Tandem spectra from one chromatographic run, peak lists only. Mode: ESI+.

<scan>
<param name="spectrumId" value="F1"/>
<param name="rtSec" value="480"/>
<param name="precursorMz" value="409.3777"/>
<moz>409.3801 393.3474 388.7210 379.7328 327.2961 272.2435 259.2351 256.2634 251.0389 231.2060 206.1966 203.1746 191.1727 179.1784 177.1647 157.0991 121.1018 117.0686</moz>
<rel>100 40 29 37 44 31 45 27 41 41 29 34 28 27 38 44 31 29</rel>
</scan>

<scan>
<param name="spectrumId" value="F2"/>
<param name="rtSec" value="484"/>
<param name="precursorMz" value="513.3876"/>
<moz>513.3919 454.3721 453.3718 452.3570 451.3548 281.2234 263.1994 245.1371 227.1236 217.1916 203.1768 201.1636 191.1774 189.1633 187.1468 177.0916 147.1129 123.1185</moz>
<rel>100 19 48 35 31 22 68 26 29 20 44 16 53 41 29 24 23 25</rel>
</scan>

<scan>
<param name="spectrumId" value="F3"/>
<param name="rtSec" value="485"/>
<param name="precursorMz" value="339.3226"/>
<moz>337.8099 337.2364 337.1038 336.7072 335.8760 321.3132 303.3095 295.2018 238.0471 198.1346 163.0720 158.9961 137.1316 135.1019 133.0255 123.1207 107.0838</moz>
<rel>4 5 100 4 4 8 3 4 4 4 5 4 4 5 5 4 4</rel>
</scan>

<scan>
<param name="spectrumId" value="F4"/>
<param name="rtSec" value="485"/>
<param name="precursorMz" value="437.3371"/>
<moz>437.3389 406.3456 253.1948 235.1480 228.1461 225.1274 213.1299 211.1436 194.1252 192.1965 189.1602 187.1456 183.1018 173.1277 158.1032 123.1141 111.1102 107.0879</moz>
<rel>100 5 5 7 9 5 7 5 4 5 5 9 5 5 5 5 5 6</rel>
</scan>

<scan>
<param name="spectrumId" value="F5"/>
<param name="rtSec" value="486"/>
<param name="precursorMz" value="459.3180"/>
<moz>459.3224 457.7782 457.3073 444.2923 429.2728 427.3407 423.3441 383.2581 321.1494 205.1957 203.1418 203.0426 127.0385 125.1298 121.0974 119.0832 109.0622 105.0364</moz>
<rel>100 7 11 9 7 8 10 8 7 6 7 7 7 7 7 6 7 6</rel>
</scan>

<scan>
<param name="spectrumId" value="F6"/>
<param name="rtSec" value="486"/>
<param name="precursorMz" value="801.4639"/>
<moz>799.5704 752.4012 528.2961 475.3417 461.3228 460.3277 459.3224 437.3380 365.1323 338.1170 333.1634 298.9543 284.1006 161.1317 149.0925 141.1063 125.0920 107.0838</moz>
<rel>8 8 8 8 16 48 100 8 49 8 8 8 8 7 8 8 7 7</rel>
</scan>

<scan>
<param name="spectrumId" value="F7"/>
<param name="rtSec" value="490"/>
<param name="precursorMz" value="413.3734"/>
<moz>413.3745 411.3604 410.3916 395.3634 394.3229 394.2931 343.3393 337.1891 239.1405 233.1827 189.1575 178.1311 177.1613 155.1118 151.1118 147.1104 119.0842 109.0646</moz>
<rel>100 15 9 20 10 10 8 8 8 8 8 8 8 8 8 10 8 21</rel>
</scan>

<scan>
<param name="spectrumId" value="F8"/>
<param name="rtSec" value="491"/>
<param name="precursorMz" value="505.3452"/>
<moz>505.3479 468.3762 467.3004 449.7863 426.7711 373.2051 333.2976 314.3062 313.2637 309.2803 280.1201 259.2094 254.2463 223.1022 222.0302 199.1323 191.1094 175.1084</moz>
<rel>100 4 5 5 4 6 5 4 5 6 5 5 6 5 5 9 5 5</rel>
</scan>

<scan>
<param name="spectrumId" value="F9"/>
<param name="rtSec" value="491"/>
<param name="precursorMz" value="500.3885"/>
<moz>498.3837 498.3354 497.3779 497.2397 484.3785 479.4031 467.3742 466.3587 465.3546 457.3486 449.3632 313.2822 209.1171 183.1035 167.1057 125.0586 118.0818 93.0675</moz>
<rel>10 9 10 10 10 10 11 46 100 9 12 9 16 11 10 10 10 9</rel>
</scan>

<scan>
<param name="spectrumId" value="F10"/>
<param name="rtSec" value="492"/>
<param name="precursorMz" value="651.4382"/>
<moz>651.4442 649.4324 535.3934 456.3880 409.2322 375.2126 374.2203 356.2129 352.2188 339.1120 338.1012 337.1022 299.2326 279.2256 209.1187 193.1237 161.0912 153.0953</moz>
<rel>100 7 6 6 7 6 6 6 6 13 10 57 7 6 6 6 7 6</rel>
</scan>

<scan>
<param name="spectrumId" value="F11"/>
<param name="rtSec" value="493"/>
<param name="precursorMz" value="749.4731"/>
<moz>749.4794 747.6414 747.4883 746.6446 746.5005 745.5237 711.9591 436.2327 337.0986 310.2763 309.2705 302.0630 269.7227 267.1245 241.7548 227.1275 214.1587 125.0950</moz>
<rel>100 5 12 8 5 6 5 7 6 6 5 5 8 14 5 7 9 6</rel>
</scan>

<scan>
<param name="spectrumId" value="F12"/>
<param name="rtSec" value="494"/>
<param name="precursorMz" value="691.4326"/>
<moz>691.4379 689.4920 688.4982 687.5039 671.4709 654.4656 653.4614 484.3691 483.3647 416.2316 415.2317 414.2187 398.2261 397.2186 228.1270 227.1277 209.0763 95.0837</moz>
<rel>100 7 4 4 4 5 15 8 10 8 22 4 5 19 8 20 8 5</rel>
</scan>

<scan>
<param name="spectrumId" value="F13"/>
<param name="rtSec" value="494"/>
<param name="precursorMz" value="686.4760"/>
<moz>671.4605 670.4608 654.4659 653.4603 484.3678 483.3656 481.3484 416.2363 415.2295 414.2189 413.2127 398.2228 397.2192 227.1266 171.0981 125.0947 107.0842 97.1002</moz>
<rel>15 24 35 81 19 98 20 24 76 23 64 41 89 100 23 41 23 19</rel>
</scan>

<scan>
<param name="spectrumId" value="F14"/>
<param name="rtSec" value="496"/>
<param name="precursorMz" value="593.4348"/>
<moz>593.4379 591.4170 587.4099 585.8305 585.4376 584.9283 515.4005 335.1989 293.1730 274.1395 221.1171 201.1095 163.0706 151.1174 151.0898 134.0871 133.0861 113.1312</moz>
<rel>100 29 13 9 9 21 17 11 9 10 9 10 9 10 9 9 13 10</rel>
</scan>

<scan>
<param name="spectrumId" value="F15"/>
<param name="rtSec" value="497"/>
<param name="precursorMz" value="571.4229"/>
<moz>571.4269 569.4473 566.4136 563.4173 562.9177 555.4384 539.4935 535.4352 527.2776 519.4274 439.7488 423.3630 285.2815 249.1156 219.0025 189.1138 177.1069 122.0773</moz>
<rel>100 10 10 22 44 9 14 9 9 10 10 17 10 9 11 10 10 9</rel>
</scan>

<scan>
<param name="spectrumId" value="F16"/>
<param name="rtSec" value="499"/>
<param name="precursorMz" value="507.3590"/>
<moz>507.3643 505.3617 493.4346 491.3975 449.2681 417.1902 390.3434 369.2330 357.2030 337.0943 307.2615 298.0922 261.8280 225.1114 205.0847 163.1062 151.0751 149.0561</moz>
<rel>100 9 7 8 7 7 8 7 8 7 7 11 7 8 7 7 7 8</rel>
</scan>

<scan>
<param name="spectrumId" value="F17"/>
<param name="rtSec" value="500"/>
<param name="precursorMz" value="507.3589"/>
<moz>507.3632 505.4176 505.3554 491.3698 469.3830 415.1378 391.2315 337.3059 282.2839 231.2044 231.1531 222.8084 209.1648 208.1023 205.0789 159.1115 135.0835 127.0744</moz>
<rel>100 5 10 7 7 6 6 7 7 8 7 7 11 8 9 7 8 8</rel>
</scan>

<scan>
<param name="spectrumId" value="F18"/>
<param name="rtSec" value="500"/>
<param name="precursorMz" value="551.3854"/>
<moz>551.3898 549.8197 549.3857 543.3761 541.9025 541.3997 540.9020 540.5059 532.8712 471.3276 414.7570 278.1636 252.1647 221.1496 209.1217 173.0951 144.0739 102.0664</moz>
<rel>100 6 21 10 9 6 17 6 5 5 6 6 5 7 6 6 6 7</rel>
</scan>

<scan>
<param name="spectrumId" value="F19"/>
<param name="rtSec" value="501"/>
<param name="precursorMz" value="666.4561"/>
<moz>666.4630 663.4737 629.4563 609.4313 599.4282 377.2296 359.1859 341.2731 323.1513 291.1815 267.1565 233.2252 227.1978 153.0536 135.0812 130.8993 125.1075 95.0837</moz>
<rel>100 21 9 11 13 14 11 10 9 10 9 9 20 9 11 10 15 10</rel>
</scan>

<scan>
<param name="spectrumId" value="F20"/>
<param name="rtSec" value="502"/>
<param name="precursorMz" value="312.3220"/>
<moz>312.3244 310.3115 293.1867 279.2225 256.2603 253.1697 207.1713 167.1813 149.0570 138.8927 137.1386 107.0839 105.0322 97.0989</moz>
<rel>100 2 2 2 2 2 2 2 12 2 2 2 7 2</rel>
</scan>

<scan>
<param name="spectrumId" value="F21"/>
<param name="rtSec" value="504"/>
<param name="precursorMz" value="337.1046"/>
<moz>337.1029 335.2169 322.3113 321.3107 304.3049 303.3033 282.2761 198.1879 195.1793 165.1566 151.1191 139.1013 128.1119 127.0542 125.1298 125.0986 111.0802 97.0989</moz>
<rel>100 4 5 5 3 14 4 3 3 3 3 3 3 4 3 3 4 3</rel>
</scan>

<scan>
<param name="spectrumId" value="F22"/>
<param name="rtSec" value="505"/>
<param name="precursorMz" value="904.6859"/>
<moz>904.6902 902.6270 901.6097 900.6223 865.8513 728.5002 603.4579 563.4203 429.3708 381.2523 317.1500 293.2069 233.1189 227.1263 221.1347 209.1101 163.1442 113.1270</moz>
<rel>100 10 10 12 8 9 9 10 8 8 8 8 8 8 9 8 8 8</rel>
</scan>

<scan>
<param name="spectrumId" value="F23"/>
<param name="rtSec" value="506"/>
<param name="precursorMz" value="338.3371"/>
<moz>338.3390 322.3206 321.3108 307.2647 304.3081 303.3018 296.2959 254.2367 237.2195 184.1703 177.1585 170.1505 142.1283 139.1411 128.1051 125.0919 123.1118 99.0797</moz>
<rel>100 9 27 10 10 26 17 11 10 15 9 20 10 10 17 10 9 11</rel>
</scan>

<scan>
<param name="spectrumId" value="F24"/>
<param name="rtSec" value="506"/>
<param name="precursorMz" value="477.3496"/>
<moz>477.3540 475.2547 424.2569 413.2560 408.4845 337.3130 305.2015 301.2065 285.2443 179.1780 172.0802 156.1062 155.0944 153.0892 137.1292 121.1016 95.0507 91.0522</moz>
<rel>100 3 3 3 3 3 3 3 3 4 3 4 4 4 4 3 3 3</rel>
</scan>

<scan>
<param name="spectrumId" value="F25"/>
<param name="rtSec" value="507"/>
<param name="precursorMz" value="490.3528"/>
<moz>490.3534 466.2263 458.2374 425.2690 423.2746 405.2610 387.2383 349.1286 338.0985 251.2529 251.1286 240.9176 233.1118 213.1370 152.1129 143.1048 123.0765 99.0480</moz>
<rel>67 9 13 9 9 9 9 10 12 9 13 10 100 10 9 10 9 13</rel>
</scan>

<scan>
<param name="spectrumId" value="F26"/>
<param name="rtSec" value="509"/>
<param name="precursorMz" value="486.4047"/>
<moz>486.4053 451.3784 233.1132 214.1506 213.1450 212.1325 211.1310 195.1327 193.1232 175.1097 154.1352 153.1249 133.1004 129.0515 125.0630 113.0593 105.0684 99.0433</moz>
<rel>8 21 27 9 29 30 100 20 35 19 8 11 13 16 7 21 10 10</rel>
</scan>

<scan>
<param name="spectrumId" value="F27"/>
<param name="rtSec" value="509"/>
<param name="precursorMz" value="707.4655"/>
<moz>707.4716 705.6293 705.4758 704.4542 690.5116 481.3858 379.2518 367.1386 366.1336 365.1336 337.0969 310.2744 267.1239 227.1985 221.1968 221.1672 145.0994 134.1078</moz>
<rel>26 7 9 8 6 6 6 8 22 100 8 7 6 6 6 7 8 6</rel>
</scan>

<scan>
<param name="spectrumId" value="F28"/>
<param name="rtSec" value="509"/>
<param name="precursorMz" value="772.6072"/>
<moz>772.6117 769.5438 756.5894 755.5800 721.5086 611.4911 610.4999 423.3551 365.1316 347.2367 309.1727 297.3201 223.1556 184.0702 184.0435 161.1283 149.0584 125.0030</moz>
<rel>100 6 6 14 4 5 4 5 9 9 5 5 4 6 4 4 4 5</rel>
</scan>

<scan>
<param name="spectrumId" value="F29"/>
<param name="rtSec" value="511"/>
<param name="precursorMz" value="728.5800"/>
<moz>728.5855 726.9822 726.5116 712.5670 711.5649 692.4720 691.4714 570.4719 521.3943 511.3962 483.3787 453.2570 342.7904 310.2832 265.1653 235.1571 227.1262 125.0933</moz>
<rel>100 9 13 13 23 8 12 15 11 8 10 16 8 8 8 8 18 11</rel>
</scan>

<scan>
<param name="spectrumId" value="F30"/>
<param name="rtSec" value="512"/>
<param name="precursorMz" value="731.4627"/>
<moz>731.4690 729.5933 729.5061 729.4536 728.5881 728.5241 712.5157 711.5547 570.4680 338.1079 309.1863 249.1110 247.1197 237.1663 236.1735 221.1288 164.1131 135.1144</moz>
<rel>100 25 8 13 23 5 6 10 11 7 5 13 4 7 4 4 7 5</rel>
</scan>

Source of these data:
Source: Homo sapiens
Acquired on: maXis
Study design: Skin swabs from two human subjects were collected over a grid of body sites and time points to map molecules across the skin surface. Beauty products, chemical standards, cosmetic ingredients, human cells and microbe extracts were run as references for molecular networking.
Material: skin swab
Title: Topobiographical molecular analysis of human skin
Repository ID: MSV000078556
